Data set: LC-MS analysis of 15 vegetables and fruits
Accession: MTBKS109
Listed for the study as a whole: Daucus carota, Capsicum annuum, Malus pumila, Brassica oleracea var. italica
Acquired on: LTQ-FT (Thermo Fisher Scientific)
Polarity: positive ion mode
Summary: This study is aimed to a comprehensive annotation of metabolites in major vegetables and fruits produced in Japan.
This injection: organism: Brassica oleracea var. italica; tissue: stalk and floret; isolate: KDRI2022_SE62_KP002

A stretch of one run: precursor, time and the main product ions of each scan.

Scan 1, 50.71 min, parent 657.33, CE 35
peaks = [(203.04,150),(204.09,358),(205.18,72),(219.05,179),(220.11,257),(275.21,820),(276.19,237),(291.10,498),(292.16,138),(421.23,76),(437.22,150),(438.39,113),(454.28,64),(493.33,516),(494.30,445),(495.31,481),(496.30,449),(511.28,999),(512.28,819),(639.28,116),(640.35,419),(641.35,166)]

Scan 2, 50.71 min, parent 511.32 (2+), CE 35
peaks = [(204.05,104),(220.19,97),(275.12,322),(291.24,218),(454.06,82),(466.42,56),(470.06,157),(475.41,30),(486.94,50),(488.01,85),(493.28,999)]

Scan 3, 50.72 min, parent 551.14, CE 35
peaks = [(179.00,37),(303.06,999),(327.11,54),(345.11,83),(369.11,46),(383.15,39),(411.19,74),(514.95,88),(532.56,98),(533.26,181)]

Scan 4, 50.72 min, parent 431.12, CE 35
peaks = [(173.18,89),(219.19,153),(257.25,106),(275.23,999),(293.17,500),(296.55,99),(303.87,62),(311.11,159),(327.09,106),(350.56,73),(351.17,145),(358.75,77),(369.20,180),(386.28,79),(391.42,112),(395.37,77),(396.38,76),(402.75,91),(413.26,414),(414.31,812),(415.43,122),(422.90,148)]

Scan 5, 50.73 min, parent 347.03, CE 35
peaks = [(230.69,33),(275.10,42),(283.25,36),(298.26,31),(300.62,35),(302.14,32),(303.13,34),(311.12,127),(328.81,999),(338.07,70)]

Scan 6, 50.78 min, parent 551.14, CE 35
peaks = [(178.97,48),(303.04,999),(327.08,57),(345.08,76),(369.09,42),(383.14,39),(411.19,73),(514.99,90),(532.91,281)]

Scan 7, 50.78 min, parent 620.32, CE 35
peaks = [(308.12,31),(455.39,129),(473.25,113),(502.19,408),(584.20,500),(602.14,999)]

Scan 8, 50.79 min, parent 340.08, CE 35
peaks = [(145.06,59),(148.00,410),(160.01,999),(163.89,104),(176.84,85),(177.77,33),(192.70,137),(294.17,43),(308.20,39),(321.13,125),(322.19,255)]

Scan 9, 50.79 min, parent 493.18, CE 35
peaks = [(295.18,30),(313.14,162),(331.14,999),(361.83,34),(446.09,38),(449.32,55),(457.43,30),(475.23,165),(483.77,53)]

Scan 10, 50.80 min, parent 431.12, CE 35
peaks = [(147.20,91),(162.84,80),(171.10,95),(239.10,157),(257.41,116),(275.22,999),(293.24,747),(309.32,147),(311.21,123),(315.13,170),(327.03,172),(351.01,188),(369.17,310),(395.99,240),(397.14,125),(399.11,121),(404.61,209),(413.15,456),(414.21,824),(415.35,182),(422.21,144),(423.40,149)]

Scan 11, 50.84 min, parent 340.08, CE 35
peaks = [(144.99,61),(147.92,436),(159.96,999),(163.86,90),(176.82,118),(192.86,128),(321.15,98),(322.15,116)]

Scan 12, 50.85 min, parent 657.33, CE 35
peaks = [(203.00,71),(204.06,296),(218.97,112),(220.06,170),(275.20,561),(291.21,371),(421.31,44),(437.29,152),(454.23,39),(477.23,36),(493.29,577),(495.27,531),(511.27,999),(638.83,67),(639.71,143),(640.54,176)]
